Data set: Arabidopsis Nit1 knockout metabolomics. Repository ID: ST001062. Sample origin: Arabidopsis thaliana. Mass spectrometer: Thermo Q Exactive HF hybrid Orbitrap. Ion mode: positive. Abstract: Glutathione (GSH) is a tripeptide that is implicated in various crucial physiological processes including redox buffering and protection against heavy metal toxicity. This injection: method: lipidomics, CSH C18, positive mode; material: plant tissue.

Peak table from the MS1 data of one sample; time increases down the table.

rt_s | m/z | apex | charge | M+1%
372 | 835.5328 | 4.6e5 | 1 | 39
372 | 997.6699 | 4.6e5 | - | -
372 | 838.6576 | 1.0e6 | - | -
372 | 861.8013 | 5.3e5 | - | -
372 | 927.0737 | 5.2e5 | - | -
372 | 894.0355 | 3.8e5 | - | -
372 | 895.0347 | 3.6e5 | - | -
373 | 568.4281 | 6.2e5 | - | -
373 | 751.5516 | 5.6e5 | - | -
373 | 214.1018 | 9.6e5 | - | -
374 | 522.5979 | 1.8e6 | - | -
374 | 523.6015 | 1.1e6 | - | -
374 | 684.2039 | 8.9e5 | 1 | 53
374 | 839.6593 | 6.9e5 | - | -
374 | 938.7061 | 3.2e5 | - | -
374 | 688.5731 | 3.1e5 | - | -
374 | 569.4323 | 2.9e5 | - | -
375 | 814.6331 | 3.2e6 | 1 | 53
375 | 551.4255 | 5.0e5 | - | -
375 | 844.6076 | 1.5e6 | 1 | 51
375 | 870.6221 | 8.7e5 | 1 | 49
375 | 782.6450 | 2.8e5 | - | -
376 | 214.0341 | 3.4e5 | - | -
376 | 214.1090 | 3.1e5 | - | -
376 | 938.5416 | 1.8e6 | - | -
376 | 749.6245 | 1.6e6 | 1 | 47
376 | 746.5713 | 9.6e5 | 1 | 40
376 | 679.6188 | 8.5e5 | - | -
376 | 909.5306 | 4.4e5 | - | -
376 | 921.5386 | 3.7e5 | 1 | 78
376 | 234.8830 | 3.0e5 | - | -
377 | 961.5314 | 2.7e6 | 1 | 79
377 | 552.4329 | 1.4e6 | 1 | 48
377 | 810.6014 | 7.3e5 | 1 | 62
377 | 826.6785 | 5.7e5 | 1 | 64
377 | 543.4933 | 5.2e5 | 1 | 47
377 | 800.6607 | 4.0e5 | - | -
377 | 697.6283 | 3.9e5 | 1 | 61
377 | 535.4311 | 2.9e5 | - | -
377 | 748.6147 | 2.8e5 | - | -
377 | 732.6662 | 2.7e5 | - | -
377 | 279.1527 | 5.8e5 | - | -
377 | 848.6607 | 3.2e5 | 1 | 53
377 | 907.5310 | 2.1e6 | 1 | 51
377 | 1026.6549 | 7.7e5 | 1 | 80
377 | 1040.6688 | 3.2e5 | 1 | 77
377 | 696.6510 | 2.7e5 | - | -
378 | 213.2312 | 2.8e5 | - | -
378 | 214.0316 | 3.0e5 | - | -
379 | 784.6614 | 3.1e6 | 1 | 55
379 | 593.5150 | 1.4e6 | 1 | 54
379 | 680.6218 | 8.3e5 | 1 | 48
379 | 789.6167 | 7.2e5 | 1 | 64
379 | 479.3937 | 3.2e5 | - | -
379 | 666.6035 | 2.8e5 | 1 | 48
379 | 214.0707 | 2.7e5 | - | -
379 | 152.6324 | 1.3e6 | - | -
379 | 152.6364 | 8.5e5 | 2 | 10
379 | 618.5062 | 8.3e5 | - | -
379 | 263.2371 | 6.0e5 | - | -
379 | 152.8832 | 5.1e5 | - | -
379 | 532.4403 | 3.9e5 | - | -
379 | 684.4886 | 3.8e5 | - | -
379 | 152.8871 | 3.4e5 | - | -
380 | 673.4557 | 1.0e6 | 1 | 32
380 | 683.4840 | 7.7e5 | - | -
381 | 631.4709 | 2.5e6 | 1 | 42
381 | 867.5434 | 2.3e6 | 1 | 67
381 | 153.8711 | 5.1e5 | - | -
381 | 931.5951 | 3.6e5 | 1 | 66
381 | 153.8751 | 3.3e5 | - | -
381 | 737.6217 | 2.7e5 | - | -
382 | 226.9516 | 3.1e5 | - | -
382 | 551.4258 | 4.0e5 | - | -
382 | 536.6144 | 3.6e5 | 1 | 35
383 | 414.2703 | 3.4e5 | - | -
383 | 657.4867 | 6.5e5 | 1 | 42
384 | 856.6886 | 1.5e6 | 1 | 51
384 | 664.5896 | 8.0e5 | 1 | 41
384 | 663.4545 | 4.0e5 | - | -
384 | 371.2409 | 3.6e5 | - | -
384 | 601.5192 | 3.4e5 | - | -
384 | 339.2901 | 2.9e5 | - | -
384 | 951.5852 | 2.8e5 | 1 | 82
384 | 317.1153 | 2.7e5 | - | -
384 | 878.6704 | 2.3e6 | 1 | 59
384 | 413.2667 | 1.5e6 | - | -
384 | 830.6731 | 1.1e6 | - | -
384 | 798.6016 | 7.1e5 | 1 | 42
384 | 816.5504 | 6.9e5 | 1 | 49
384 | 191.0706 | 6.6e5 | - | -
384 | 769.4872 | 5.0e5 | 1 | 43
384 | 887.5679 | 2.9e5 | - | -
384 | 797.5187 | 2.7e5 | - | -
385 | 131.1626 | 1.7e6 | - | -
385 | 852.6550 | 1.8e6 | 1 | 48
385 | 794.5684 | 1.7e6 | 1 | 49
386 | 866.6659 | 6.4e5 | 1 | 60
386 | 831.6761 | 5.1e5 | - | -
386 | 892.6090 | 4.6e5 | - | -
386 | 214.0709 | 3.0e5 | - | -
386 | 214.1486 | 2.8e5 | - | -
386 | 442.4048 | 2.2e6 | 1 | 33
386 | 131.1630 | 1.6e6 | - | -
386 | 840.6492 | 9.7e5 | 1 | 50
386 | 585.5015 | 2.8e5 | - | -
387 | 870.6231 | 2.0e6 | 1 | 48
387 | 545.5090 | 2.0e6 | 1 | 44
387 | 891.5654 | 1.2e6 | - | -
387 | 479.3935 | 3.2e5 | - | -
387 | 980.6484 | 7.9e5 | 1 | 84
387 | 554.4487 | 3.8e5 | - | -
388 | 214.1091 | 3.8e5 | - | -
388 | 214.1017 | 1.2e6 | - | -
388 | 552.5148 | 4.9e5 | 1 | 43
388 | 214.1457 | 2.9e5 | - | -
389 | 223.3817 | 8.5e5 | 2 | 30
389 | 662.5721 | 7.9e5 | 1 | 51
389 | 223.6324 | 6.0e5 | - | -
389 | 565.5675 | 5.5e5 | 1 | 51
389 | 223.3888 | 5.4e5 | 2 | 30
389 | 1000.7378 | 4.7e5 | 1 | 76
389 | 223.6394 | 3.6e5 | - | -
389 | 994.6655 | 3.4e5 | 1 | 91
389 | 875.5706 | 3.2e5 | 1 | 74
390 | 820.5504 | 7.1e5 | - | -
390 | 983.5128 | 4.1e5 | 1 | 66
391 | 619.5305 | 3.9e5 | 1 | 44
391 | 973.4844 | 3.1e5 | 1 | 67
392 | 664.5895 | 5.6e5 | - | -
392 | 821.5540 | 4.5e5 | - | -
392 | 862.6182 | 4.2e5 | - | -
392 | 548.5047 | 3.7e5 | - | -
392 | 279.1775 | 3.0e5 | - | -
392 | 214.1019 | 1.3e6 | - | -
392 | 854.6647 | 5.4e5 | 1 | 50
392 | 657.4865 | 4.4e5 | 1 | 44
393 | 781.5817 | 4.8e5 | 1 | 69
393 | 667.5280 | 3.9e5 | 1 | 50
393 | 696.5931 | 6.3e5 | 1 | 61
394 | 281.1654 | 8.1e5 | - | -
394 | 279.1528 | 5.4e5 | - | -
394 | 571.4433 | 4.5e5 | - | -
394 | 276.1992 | 3.6e5 | - | -
394 | 146.0636 | 3.4e5 | - | -
394 | 867.5446 | 2.8e5 | 1 | 59
394 | 324.2173 | 2.3e6 | 1 | 20
394 | 413.2668 | 2.0e6 | - | -
394 | 679.4323 | 8.2e5 | 1 | 62
394 | 209.0811 | 7.0e5 | - | -
394 | 436.3426 | 6.4e5 | - | -
394 | 367.2678 | 4.4e5 | - | -
394 | 317.1154 | 4.0e5 | - | -
394 | 216.9231 | 3.9e5 | - | -
394 | 130.1614 | 3.9e5 | - | -
394 | 167.0341 | 3.8e5 | - | -
394 | 447.8333 | 3.4e5 | 2 | 52
394 | 701.5493 | 3.3e5 | 1 | 36
394 | 479.3935 | 3.1e5 | - | -
394 | 782.6449 | 3.0e5 | 1 | 64
394 | 352.2491 | 2.8e5 | - | -
395 | 1029.7019 | 6.7e5 | 1 | 72
395 | 1024.7477 | 3.6e5 | 1 | 66
395 | 434.8258 | 3.0e5 | 2 | 73
395 | 894.6580 | 2.9e5 | 1 | 50
395 | 846.5996 | 1.1e6 | - | -
396 | 868.5832 | 5.6e5 | 1 | 36
396 | 591.4180 | 3.0e5 | - | -
397 | 807.5958 | 1.0e6 | 1 | 45
397 | 847.6033 | 5.7e5 | - | -
397 | 551.4260 | 4.6e5 | - | -
397 | 429.3158 | 3.6e5 | - | -
397 | 363.2688 | 1.5e6 | 1 | 30
397 | 654.6043 | 1.5e6 | 1 | 48
397 | 676.5864 | 1.1e6 | 1 | 38
397 | 848.6598 | 3.4e6 | 1 | 52
397 | 826.6777 | 1.8e6 | 1 | 52
397 | 820.5850 | 1.6e6 | 1 | 51
397 | 410.7786 | 8.6e5 | 2 | 64
397 | 842.5657 | 7.9e5 | 1 | 32
397 | 327.3051 | 7.6e5 | 1 | 28
397 | 822.6439 | 6.6e5 | 1 | 63
397 | 800.6590 | 5.8e5 | 1 | 64
397 | 940.7250 | 5.4e5 | 1 | 47
398 | 131.1626 | 1.8e6 | - | -
398 | 562.5356 | 1.5e6 | 1 | 47
398 | 585.5016 | 1.5e6 | 1 | 44
398 | 580.5461 | 9.8e5 | 1 | 35
398 | 285.2582 | 5.6e5 | 1 | 12
398 | 414.2702 | 4.8e5 | - | -
398 | 769.4874 | 4.4e5 | - | -
398 | 608.5784 | 3.9e5 | 1 | 46
398 | 601.4753 | 2.9e5 | - | -
398 | 463.4304 | 2.9e5 | - | -
399 | 629.5128 | 7.2e5 | 1 | 45
399 | 624.5572 | 6.6e5 | - | -
400 | 214.1016 | 1.3e6 | - | -
400 | 214.1484 | 3.4e5 | - | -
400 | 226.9516 | 4.7e5 | - | -
400 | 142.0040 | 2.8e5 | - | -
400 | 214.0709 | 3.3e5 | - | -
401 | 788.6091 | 6.5e5 | - | -
401 | 667.5459 | 4.9e5 | - | -
401 | 531.4209 | 4.4e5 | - | -
401 | 847.5753 | 4.0e5 | 1 | 67
401 | 748.6160 | 3.0e5 | - | -
401 | 271.2425 | 2.9e5 | - | -
402 | 767.6305 | 2.4e6 | 1 | 62
402 | 812.6937 | 2.2e6 | 1 | 61
402 | 766.6532 | 1.6e6 | - | -
402 | 805.5905 | 1.3e6 | 1 | 62
402 | 191.1069 | 1.3e6 | 1 | 15
402 | 811.6727 | 1.1e6 | - | -
402 | 480.5145 | 1.1e6 | 1 | 43
402 | 478.3900 | 9.7e5 | - | -
402 | 1022.7430 | 5.6e5 | 1 | 38
402 | 339.3053 | 5.6e5 | - | -
402 | 475.4309 | 4.5e5 | 1 | 44
402 | 557.4366 | 4.1e5 | 1 | 36
402 | 151.0756 | 4.0e5 | - | -
402 | 489.3736 | 3.4e5 | 1 | 47
402 | 135.0840 | 3.4e5 | - | -
402 | 421.3110 | 3.1e5 | - | -
402 | 463.3583 | 3.1e5 | - | -
402 | 625.4992 | 3.0e5 | - | -
402 | 217.1951 | 2.9e5 | - | -
402 | 203.1795 | 2.8e5 | - | -
402 | 214.0743 | 7.0e5 | - | -
402 | 205.1227 | 5.1e5 | - | -
402 | 214.0308 | 3.1e5 | - | -
403 | 903.5647 | 1.7e6 | 1 | 58
403 | 577.5399 | 1.4e6 | - | -
403 | 708.6513 | 1.1e6 | 1 | 46
403 | 816.6486 | 8.6e5 | 1 | 71
403 | 407.3679 | 8.1e5 | - | -
403 | 1029.7028 | 6.9e5 | 1 | 88
403 | 693.5653 | 6.1e5 | - | -
403 | 599.4828 | 6.0e5 | 1 | 42
403 | 834.6017 | 5.3e5 | 1 | 32
403 | 925.5454 | 5.0e5 | 1 | 49
403 | 492.4418 | 4.7e5 | - | -
403 | 196.1604 | 3.6e5 | - | -
403 | 814.6279 | 3.2e5 | - | -
403 | 573.4890 | 3.0e5 | - | -
403 | 885.5540 | 3.0e5 | 1 | 33
403 | 581.5501 | 2.8e5 | - | -
403 | 425.8012 | 3.2e5 | - | -
404 | 576.5364 | 2.4e6 | - | -
404 | 812.6188 | 1.8e6 | 1 | 58
404 | 419.3524 | 1.5e6 | 1 | 33
404 | 531.4777 | 1.2e6 | 1 | 45
404 | 553.4605 | 6.6e5 | 1 | 55
404 | 137.1234 | 6.0e5 | - | -
404 | 692.5987 | 3.9e5 | 1 | 61
404 | 137.1268 | 3.8e5 | - | -
404 | 905.5713 | 2.7e5 | - | -
404 | 688.6098 | 2.7e5 | - | -
404 | 868.6773 | 2.7e6 | - | -
404 | 569.4354 | 1.3e6 | - | -
404 | 575.5160 | 5.5e5 | - | -
404 | 165.1277 | 5.1e5 | - | -
404 | 211.1684 | 3.1e5 | - | -
405 | 882.6444 | 4.1e5 | - | -
405 | 214.1455 | 3.5e5 | - | -
405 | 304.2124 | 2.8e5 | - | -
406 | 214.1056 | 5.5e5 | - | -
406 | 338.3422 | 2.9e5 | - | -
406 | 131.1632 | 1.3e6 | - | -
406 | 891.5408 | 1.7e6 | 1 | 68
406 | 907.5953 | 1.2e6 | 1 | 63
406 | 551.5039 | 1.1e6 | 1 | 36
406 | 934.6570 | 5.7e5 | 1 | 63
407 | 591.4968 | 2.7e6 | 1 | 39
407 | 586.5415 | 1.6e6 | 1 | 44
407 | 410.7786 | 5.5e5 | - | -
407 | 129.1024 | 4.5e5 | - | -
407 | 214.0343 | 3.7e5 | - | -
407 | 194.1214 | 3.7e5 | - | -
407 | 124.0872 | 2.9e5 | - | -
408 | 198.1770 | 2.9e5 | - | -
408 | 491.4465 | 8.5e5 | 1 | 33
408 | 924.6296 | 4.4e5 | 1 | 64
409 | 214.0804 | 1.5e6 | - | -
409 | 214.1090 | 3.4e5 | - | -
409 | 195.1577 | 3.4e5 | - | -
409 | 323.1971 | 3.2e5 | - | -
410 | 693.5653 | 2.1e6 | 1 | 40
410 | 869.6812 | 5.6e5 | - | -
410 | 688.6100 | 5.6e5 | - | -
411 | 758.2230 | 2.1e6 | 1 | 69
411 | 640.5887 | 4.7e5 | 1 | 36
411 | 339.2900 | 4.7e5 | 1 | 14
411 | 633.4865 | 4.4e5 | 1 | 61
411 | 313.2742 | 3.4e5 | 1 | 18
411 | 552.4331 | 6.9e5 | - | -
411 | 577.5198 | 5.2e5 | 1 | 45
412 | 872.6373 | 1.7e6 | 1 | 59
412 | 212.0746 | 3.7e5 | - | -
412 | 789.6165 | 3.6e5 | 1 | 57
412 | 842.6646 | 9.8e5 | 1 | 49
412 | 894.6195 | 7.2e5 | 1 | 48
412 | 784.6616 | 3.6e5 | 1 | 61
412 | 916.6019 | 3.6e5 | 1 | 45
413 | 976.7375 | 3.3e5 | 1 | 48
413 | 664.6249 | 1.2e6 | 1 | 51
413 | 686.6073 | 1.1e6 | 1 | 44
413 | 639.6122 | 3.8e5 | - | -
413 | 191.1069 | 3.7e5 | - | -
413 | 192.1387 | 3.1e5 | - | -
414 | 214.1021 | 1.5e6 | - | -
414 | 160.0230 | 5.7e5 | - | -
414 | 424.7942 | 1.1e6 | 2 | 64
415 | 638.6087 | 7.5e5 | - | -
415 | 848.5813 | 6.3e5 | 1 | 49
415 | 660.5913 | 5.2e5 | 1 | 37
416 | 857.6279 | 1.7e6 | 1 | 61
416 | 828.6940 | 8.0e5 | 1 | 58
416 | 226.9516 | 6.1e5 | - | -
416 | 414.2701 | 6.0e5 | 1 | 12
416 | 682.6359 | 5.3e5 | 1 | 48
416 | 704.6174 | 4.9e5 | 1 | 46
417 | 850.6757 | 1.2e6 | 1 | 56
417 | 805.6112 | 2.8e5 | 1 | 65
417 | 180.1597 | 2.7e5 | - | -
417 | 887.5695 | 2.3e6 | 1 | 65
417 | 869.5590 | 2.0e6 | 1 | 73
417 | 923.5299 | 4.1e5 | 1 | 57
417 | 891.5402 | 3.4e5 | 1 | 62
418 | 909.5532 | 7.8e5 | 1 | 49
418 | 822.5654 | 6.5e5 | 1 | 46
418 | 279.1528 | 6.4e5 | - | -
418 | 216.9231 | 4.4e5 | - | -
418 | 186.0546 | 2.8e5 | - | -
418 | 411.7862 | 1.0e6 | 2 | 57
419 | 901.5489 | 9.9e5 | 1 | 71
419 | 903.5627 | 8.3e5 | 1 | 49
419 | 214.1481 | 3.7e5 | - | -
419 | 214.1090 | 3.2e5 | - | -
420 | 659.5025 | 5.5e5 | 1 | 40
420 | 341.3056 | 3.4e5 | - | -
421 | 721.6118 | 3.0e5 | 1 | 67
421 | 870.5989 | 1.1e6 | - | -
421 | 648.5364 | 9.8e5 | 1 | 54
421 | 242.1210 | 9.6e5 | - | -
421 | 258.0979 | 7.0e5 | - | -
421 | 669.5435 | 6.9e5 | 1 | 42
421 | 664.5879 | 5.6e5 | 1 | 57
421 | 666.6043 | 5.0e5 | - | -
421 | 769.4877 | 4.9e5 | 1 | 50
421 | 371.2410 | 4.4e5 | - | -
421 | 532.4401 | 4.1e5 | - | -
421 | 425.3786 | 4.0e5 | - | -
421 | 653.4912 | 3.9e5 | 1 | 18
421 | 279.1775 | 3.5e5 | - | -
421 | 380.2800 | 3.5e5 | - | -
421 | 279.1415 | 3.2e5 | - | -
421 | 279.1455 | 3.1e5 | - | -
422 | 693.5651 | 3.9e5 | - | -
422 | 214.0340 | 3.7e5 | - | -
422 | 884.7189 | 3.0e5 | 1 | 54
423 | 214.0709 | 4.7e5 | - | -
423 | 906.7012 | 6.3e5 | 1 | 64
423 | 247.1669 | 5.8e5 | - | -
423 | 868.6806 | 7.8e5 | 1 | 67
423 | 909.5514 | 4.9e5 | 1 | 59
423 | 393.2909 | 3.6e5 | - | -
424 | 880.6859 | 1.9e6 | 1 | 61
424 | 844.5814 | 1.2e6 | 1 | 48
424 | 858.7040 | 9.9e5 | 1 | 54
424 | 806.5347 | 9.1e5 | 1 | 38
424 | 1057.7338 | 3.9e5 | 1 | 81
424 | 479.3933 | 3.6e5 | - | -
424 | 218.1211 | 3.2e5 | - | -
425 | 352.2492 | 3.1e5 | - | -
426 | 917.5805 | 4.5e5 | 1 | 67
426 | 573.4885 | 3.5e5 | 1 | 41
426 | 426.3037 | 3.2e5 | - | -
426 | 1029.7152 | 5.1e5 | 1 | 86
426 | 575.5045 | 3.0e5 | - | -
426 | 214.9531 | 2.7e5 | - | -
426 | 1024.7597 | 1.0e6 | 1 | 68
427 | 784.6606 | 1.7e6 | 1 | 63
427 | 798.6407 | 1.3e6 | 1 | 55
427 | 750.6259 | 2.9e5 | 1 | 22
427 | 789.6157 | 1.3e6 | 1 | 55
427 | 605.5123 | 2.9e5 | - | -
428 | 803.5973 | 1.2e6 | 1 | 57
428 | 746.6102 | 5.7e5 | - | -
428 | 411.7862 | 5.5e5 | 2 | 56
429 | 131.1625 | 1.9e6 | - | -
429 | 226.9516 | 6.5e5 | - | -
429 | 593.5990 | 3.5e5 | 1 | 37
429 | 216.9231 | 4.4e5 | - | -
431 | 413.2667 | 2.2e6 | - | -
431 | 845.6280 | 2.1e6 | 1 | 58
431 | 209.0811 | 8.3e5 | - | -
431 | 191.0706 | 7.0e5 | - | -
431 | 917.5800 | 4.0e5 | - | -
431 | 167.0341 | 3.6e5 | - | -
431 | 664.5887 | 3.1e5 | - | -
